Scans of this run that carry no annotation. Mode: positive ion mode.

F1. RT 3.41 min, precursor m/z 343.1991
mz_array = [81.0698, 84.0806, 99.0442, 102.0916, 107.0735, 114.0560, 123.1176, 145.0489, 146.0572, 148.0744, 150.0921, 162.0766, 184.1325, 202.1076, 203.1094, 228.1250, 282.0763, 284.1844, 298.1444, 324.1242, 326.1016, 341.1562]
intensity_array = [5, 4, 4, 4, 4, 4, 18, 55, 7, 5, 4, 6, 6, 100, 8, 4, 4, 4, 4, 4, 4, 13]

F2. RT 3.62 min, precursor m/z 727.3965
mz_array = [115.0860, 163.0384, 177.0549, 198.1208, 213.1233, 226.1183, 227.1193, 241.0804, 329.1449, 347.1603, 355.1611, 396.2264, 427.1839, 444.2079, 445.1688, 445.2109, 446.2100, 724.2712, 724.3252, 725.2403, 725.3096, 727.3945]
intensity_array = [4, 5, 5, 11, 5, 47, 6, 5, 10, 11, 21, 5, 14, 100, 4, 23, 5, 9, 8, 8, 8, 30]

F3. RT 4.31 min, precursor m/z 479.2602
mz_array = [110.0719, 120.0815, 136.0772, 157.0993, 163.0388, 192.0996, 193.1000, 225.1582, 227.1138, 243.1374, 246.1182, 332.1174, 362.2196, 390.2138, 432.1440, 462.1549, 476.1560, 476.2025, 476.2544, 477.1401, 477.2048, 477.2527]
intensity_array = [100, 33, 15, 32, 12, 11, 9, 31, 19, 9, 8, 8, 13, 13, 10, 9, 12, 16, 13, 10, 16, 15]

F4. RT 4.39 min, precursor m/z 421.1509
mz_array = [86.0969, 111.0440, 117.0303, 120.0804, 135.0434, 136.0746, 139.0392, 145.0291, 150.0875, 163.0396, 164.0432, 165.0646, 193.0654, 204.1029, 241.0537, 241.1053, 242.1226, 262.0963, 265.1058, 375.1427, 418.1913, 419.1949]
intensity_array = [6, 4, 4, 4, 11, 4, 4, 14, 4, 100, 9, 5, 5, 4, 4, 12, 7, 4, 4, 4, 4, 7]

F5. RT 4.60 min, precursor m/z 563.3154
mz_array = [86.0968, 120.0829, 136.0751, 147.0780, 151.1227, 163.0392, 183.1483, 195.0859, 207.1130, 208.1164, 211.1452, 227.1049, 233.1292, 244.1291, 245.1326, 292.2056, 320.1987, 357.2135, 358.2162, 560.2821, 561.2062, 561.3375]
intensity_array = [5, 4, 8, 18, 15, 4, 7, 4, 78, 7, 9, 5, 4, 100, 11, 3, 5, 40, 7, 4, 6, 57]

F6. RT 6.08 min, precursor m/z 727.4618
mz_array = [72.0817, 157.1335, 171.1144, 185.1313, 245.1877, 272.1589, 284.1919, 285.1797, 295.1647, 296.1708, 313.1762, 314.1822, 366.2370, 384.2514, 394.2336, 395.2388, 412.2439, 413.2477, 483.2826, 484.2820, 485.2904, 596.3623]
intensity_array = [6, 14, 3, 6, 11, 4, 3, 4, 25, 4, 43, 8, 3, 10, 66, 14, 100, 21, 66, 21, 4, 6]

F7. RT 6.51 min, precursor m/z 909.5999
mz_array = [154.1209, 182.1177, 267.2074, 272.1603, 295.2024, 296.2045, 366.2751, 394.2718, 395.2766, 477.3076, 478.3094, 495.3176, 496.3211, 576.3757, 577.3782, 594.3856, 595.3886, 665.4216, 666.4289, 667.4324, 778.5046, 779.5042]
intensity_array = [7, 46, 6, 7, 68, 13, 10, 73, 18, 76, 24, 42, 10, 100, 32, 33, 10, 71, 36, 10, 25, 7]

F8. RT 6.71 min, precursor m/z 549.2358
mz_array = [371.1614, 419.1763, 437.1891, 457.1936, 458.1973, 475.2047, 476.2073, 477.2016, 493.2127, 494.2136]
intensity_array = [12, 6, 7, 20, 4, 100, 24, 7, 17, 5]

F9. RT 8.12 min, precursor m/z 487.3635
mz_array = [228.9774, 238.9608, 246.9868, 316.9889, 487.3600]
intensity_array = [10, 6, 6, 5, 100]

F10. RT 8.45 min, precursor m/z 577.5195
mz_array = [81.0707, 85.1021, 95.0865, 97.1019, 109.0998, 111.1154, 121.1034, 135.1178, 151.1487, 239.2370, 265.2520, 577.5190]
intensity_array = [5, 4, 8, 6, 14, 6, 8, 5, 4, 15, 9, 100]

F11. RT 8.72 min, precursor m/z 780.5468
mz_array = [86.0991, 125.0020, 146.9813, 164.9977, 184.0735, 185.0768, 575.5028, 576.5089, 577.5018, 597.4849, 598.4863, 599.4969, 721.4794, 722.4802, 723.4924, 780.5519]
intensity_array = [3, 2, 23, 1, 100, 4, 9, 4, 1, 16, 9, 2, 20, 9, 2, 29]

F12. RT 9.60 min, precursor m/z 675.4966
mz_array = [81.0702, 95.0845, 121.1009, 123.1158, 135.1183, 155.0125, 239.2389, 265.2520, 266.2555, 313.2712, 314.2771, 339.2881, 393.2389, 575.5046, 576.5070, 577.5189, 578.5191, 579.5230]
intensity_array = [3, 4, 3, 3, 3, 4, 7, 6, 4, 6, 3, 5, 3, 17, 10, 100, 38, 4]

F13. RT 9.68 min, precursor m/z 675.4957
mz_array = [95.0860, 109.1024, 121.1038, 135.1182, 149.1305, 155.0123, 239.2395, 265.2529, 313.2768, 339.2867, 575.5032, 576.5067, 577.5189, 578.5226, 579.5264]
intensity_array = [5, 3, 3, 2, 2, 7, 9, 4, 7, 4, 15, 7, 100, 32, 10]

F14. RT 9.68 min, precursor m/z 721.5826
mz_array = [109.1016, 120.9675, 121.0992, 184.0734, 239.2391, 265.2531, 308.2965, 340.2881, 577.5197, 578.5256, 579.5257, 599.4998, 601.5173, 603.5351, 604.5397, 605.5371, 623.5029, 624.5082, 625.5159, 626.5172, 719.4739, 721.5851]
intensity_array = [4, 13, 5, 9, 5, 11, 8, 5, 100, 56, 15, 6, 9, 38, 20, 5, 8, 7, 28, 9, 7, 17]

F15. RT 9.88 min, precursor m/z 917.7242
mz_array = [245.2259, 283.9970, 319.2242, 320.2268, 321.9466, 597.4941, 598.4958, 599.5046, 600.5087, 601.5163, 603.5258, 621.4821, 637.4767, 638.4796, 719.4596, 878.7257, 879.7325, 917.7201]
intensity_array = [1, 2, 8, 2, 2, 3, 4, 3, 2, 3, 1, 2, 10, 4, 2, 2, 2, 100]

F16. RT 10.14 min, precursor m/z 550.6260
mz_array = [282.2795, 296.2580, 297.2654, 550.6298]
intensity_array = [13, 10, 3, 100]

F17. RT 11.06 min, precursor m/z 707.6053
mz_array = [203.0522, 606.5391, 705.5865, 707.6053]
intensity_array = [1, 1, 2, 100]

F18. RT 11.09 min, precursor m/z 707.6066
mz_array = [203.0564, 365.1018, 705.4922, 705.5903, 707.6068]
intensity_array = [2, 2, 1, 12, 100]

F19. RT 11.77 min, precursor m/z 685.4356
mz_array = [685.4358]
intensity_array = [100]

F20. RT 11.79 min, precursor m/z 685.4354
mz_array = [685.4355]
intensity_array = [100]

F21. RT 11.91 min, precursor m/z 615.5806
mz_array = [613.5571, 615.5804]
intensity_array = [1, 100]

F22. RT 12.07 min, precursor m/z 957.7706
mz_array = [381.2633, 382.2631, 577.5239, 675.5103, 676.5228, 701.5355, 702.5605, 957.7714]
intensity_array = [10, 2, 1, 2, 2, 2, 1, 100]

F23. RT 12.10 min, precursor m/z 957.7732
mz_array = [381.2615, 382.2658, 577.5198, 675.5157, 676.5220, 701.5361, 702.5452, 957.7725]
intensity_array = [7, 2, 1, 3, 1, 3, 1, 100]

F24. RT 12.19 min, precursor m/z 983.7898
mz_array = [381.2600, 382.2720, 701.5306, 702.5320, 983.7889]
intensity_array = [7, 1, 6, 2, 100]

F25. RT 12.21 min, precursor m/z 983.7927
mz_array = [381.2581, 382.2622, 701.5318, 702.5361, 983.7883]
intensity_array = [6, 2, 5, 2, 100]

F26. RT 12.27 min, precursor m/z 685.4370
mz_array = [683.4631, 685.4348]
intensity_array = [4, 100]

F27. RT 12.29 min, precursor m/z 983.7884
mz_array = [381.2646, 603.5355, 701.5348, 702.5404, 703.5283, 983.7885]
intensity_array = [6, 1, 4, 2, 1, 100]

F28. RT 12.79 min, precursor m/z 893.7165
mz_array = [319.2242, 575.5099, 576.5050, 597.4832, 598.4896, 611.4670, 612.4695, 613.4836, 637.4778, 638.4965, 891.7092, 893.7203]
intensity_array = [5, 2, 1, 1, 1, 2, 1, 4, 5, 2, 2, 100]

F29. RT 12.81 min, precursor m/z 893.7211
mz_array = [319.2229, 320.2302, 575.5141, 597.4896, 601.5161, 613.4779, 614.4871, 637.4819, 638.4849, 891.7031, 893.7226]
intensity_array = [5, 1, 1, 1, 1, 4, 1, 3, 1, 5, 100]

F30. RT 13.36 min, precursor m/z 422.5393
mz_array = [98.9772, 131.0020, 149.0127, 153.0025, 167.0209, 226.8928, 330.8682, 413.9721]
intensity_array = [14, 65, 100, 15, 23, 13, 13, 13]

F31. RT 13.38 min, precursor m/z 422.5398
mz_array = [131.0021, 134.9968, 149.0124, 167.0236, 413.9797]
intensity_array = [98, 18, 100, 48, 22]

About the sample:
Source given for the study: food fermentation metagenome
Instrument: maXis
Preparation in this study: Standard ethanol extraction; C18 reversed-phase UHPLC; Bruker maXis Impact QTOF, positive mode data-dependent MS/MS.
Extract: ethanol
Beverage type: coffee
Material: Coffee, iced, unsweetened, Starbucks
Method: C18 UHPLC, positive mode, maXis Impact
Data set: GFOP - Food - Beverage - plate28 beverage
